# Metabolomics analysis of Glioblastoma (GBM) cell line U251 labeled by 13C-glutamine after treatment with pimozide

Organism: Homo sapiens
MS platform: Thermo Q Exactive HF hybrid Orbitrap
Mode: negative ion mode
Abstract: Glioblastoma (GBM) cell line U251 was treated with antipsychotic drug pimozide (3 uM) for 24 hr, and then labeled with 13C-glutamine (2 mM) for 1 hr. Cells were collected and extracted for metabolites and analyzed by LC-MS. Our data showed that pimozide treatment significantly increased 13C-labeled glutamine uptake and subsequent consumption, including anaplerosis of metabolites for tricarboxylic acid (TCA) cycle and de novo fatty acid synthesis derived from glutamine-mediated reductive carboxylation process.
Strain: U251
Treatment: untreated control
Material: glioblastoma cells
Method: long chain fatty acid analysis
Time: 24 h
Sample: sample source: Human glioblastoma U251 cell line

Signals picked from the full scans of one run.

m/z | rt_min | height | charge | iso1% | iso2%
723.467 | 14.05 | 1.3e5 | - | - | -
736.479 | 14.06 | 1.4e5 | - | - | -
497.288 | 14.06 | 6.5e4 | - | - | -
722.464 | 14.06 | 2.7e5 | - | - | -
561.337 | 14.06 | 5.9e4 | - | - | -
737.482 | 14.06 | 6.1e4 | - | - | -
447.064 | 14.07 | 6.4e4 | - | - | -
409.236 | 14.07 | 2.0e5 | 1 | 29 | -
560.334 | 14.07 | 2.0e5 | - | - | -
435.349 | 14.07 | 1.7e5 | 1 | 35 | -
283.244 | 14.07 | 1.3e5 | - | - | -
574.351 | 14.07 | 1.2e5 | 1 | 35 | -
534.357 | 14.07 | 1.0e5 | 1 | 36 | -
592.272 | 14.07 | 7.1e4 | 1 | 48 | -
411.348 | 14.07 | 5.5e4 | - | - | -
395.221 | 14.07 | 3.2e5 | 1 | 25 | -
558.321 | 14.07 | 9.2e4 | 1 | 37 | -
477.226 | 14.07 | 6.5e4 | 1 | 19 | -
655.475 | 14.08 | 6.3e4 | 1 | 60 | -
743.586 | 14.08 | 7.1e4 | 1 | 58 | -
341.271 | 14.09 | 1.3e5 | 1 | 24 | -
662.404 | 14.10 | 6.3e4 | 1 | 39 | -
651.354 | 14.10 | 5.8e4 | - | - | -
508.305 | 14.11 | 1.6e5 | - | - | -
478.339 | 14.11 | 8.0e4 | - | - | -
424.959 | 14.12 | 9.6e4 | - | - | -
669.569 | 14.12 | 7.6e4 | 1 | 43 | -
451.320 | 14.12 | 2.6e5 | 1 | 28 | 34
457.318 | 14.12 | 1.7e5 | 1 | 19 | -
323.259 | 14.12 | 1.1e5 | - | - | -
676.386 | 14.12 | 1.1e5 | 1 | 42 | -
420.965 | 14.14 | 3.1e5 | 1 | 16 | 73
418.969 | 14.14 | 1.5e5 | - | - | -
621.210 | 14.14 | 6.4e4 | - | - | -
585.365 | 14.14 | 8.8e4 | 1 | 36 | -
440.911 | 14.15 | 7.3e4 | - | - | -
399.027 | 14.15 | 7.0e4 | - | - | -
471.333 | 14.15 | 8.0e4 | 1 | 33 | -
571.349 | 14.15 | 7.8e4 | 1 | 42 | -
374.960 | 14.15 | 6.6e4 | - | - | -
373.314 | 14.16 | 1.3e5 | 1 | 19 | -
387.332 | 14.16 | 8.6e4 | - | - | -
362.283 | 14.16 | 6.1e4 | - | - | -
369.313 | 14.16 | 5.6e4 | - | - | -
386.328 | 14.17 | 3.4e5 | - | - | -
397.297 | 14.17 | 5.6e4 | - | - | -
443.301 | 14.18 | 1.5e5 | - | - | -
301.218 | 14.18 | 6.1e4 | - | - | -
415.264 | 14.18 | 1.0e5 | - | - | -
683.527 | 14.18 | 1.2e5 | 1 | 44 | -
719.583 | 14.18 | 6.8e4 | 1 | 57 | -
422.291 | 14.19 | 1.5e5 | - | - | -
562.324 | 14.19 | 6.2e4 | - | - | -
373.275 | 14.19 | 9.3e4 | - | - | -
443.152 | 14.19 | 5.4e4 | - | - | -
561.321 | 14.19 | 2.0e5 | - | - | -
607.473 | 14.19 | 1.5e5 | 1 | 38 | -
405.018 | 14.19 | 9.2e4 | - | - | -
349.239 | 14.19 | 8.9e4 | - | - | -
629.457 | 14.19 | 8.1e4 | 1 | 53 | -
385.237 | 14.20 | 3.5e5 | 1 | 24 | -
388.210 | 14.20 | 6.1e4 | - | - | -
453.224 | 14.20 | 9.5e4 | - | - | -
205.010 | 14.20 | 7.1e4 | - | - | -
442.908 | 14.20 | 6.7e4 | - | - | -
396.902 | 14.20 | 6.1e4 | - | - | -
403.159 | 14.21 | 1.9e5 | 1 | 37 | -
485.282 | 14.21 | 2.5e5 | 1 | 31 | -
419.320 | 14.21 | 1.5e5 | - | - | -
361.237 | 14.21 | 7.9e4 | - | - | -
231.087 | 14.21 | 6.5e4 | - | - | -
274.996 | 14.21 | 6.3e4 | - | - | -
475.307 | 14.21 | 5.8e4 | - | - | -
200.998 | 14.21 | 5.6e4 | - | - | -
405.304 | 14.21 | 1.6e5 | 1 | 13 | 29
325.239 | 14.21 | 1.2e5 | - | - | -
383.015 | 14.21 | 6.1e4 | - | - | -
393.260 | 14.21 | 3.7e5 | 1 | 24 | -
635.527 | 14.21 | 3.0e5 | 1 | 44 | 15
455.211 | 14.22 | 1.2e5 | 1 | 42 | -
392.266 | 14.22 | 2.5e5 | - | - | -
347.220 | 14.22 | 1.2e5 | - | - | -
239.014 | 14.22 | 6.2e4 | - | - | -
379.160 | 14.22 | 6.1e4 | - | - | -
236.998 | 14.22 | 5.4e4 | - | - | -
481.208 | 14.22 | 7.4e4 | - | - | -
389.199 | 14.23 | 2.0e5 | - | - | -
403.216 | 14.23 | 1.3e5 | - | - | -
406.188 | 14.23 | 8.4e4 | - | - | -
421.136 | 14.24 | 6.7e4 | - | - | -
469.029 | 14.24 | 5.4e4 | - | - | -
451.307 | 14.25 | 2.8e5 | 1 | 32 | 6
281.239 | 14.25 | 2.3e5 | 1 | 15 | 19
465.322 | 14.25 | 1.9e5 | 1 | 30 | -
353.307 | 14.25 | 9.5e4 | - | - | -
360.222 | 14.27 | 6.3e4 | - | - | -
429.323 | 14.27 | 5.9e4 | - | - | -
651.353 | 14.29 | 9.8e4 | - | - | -
567.203 | 14.29 | 6.1e4 | - | - | -
389.291 | 14.30 | 1.6e5 | 1 | 24 | -
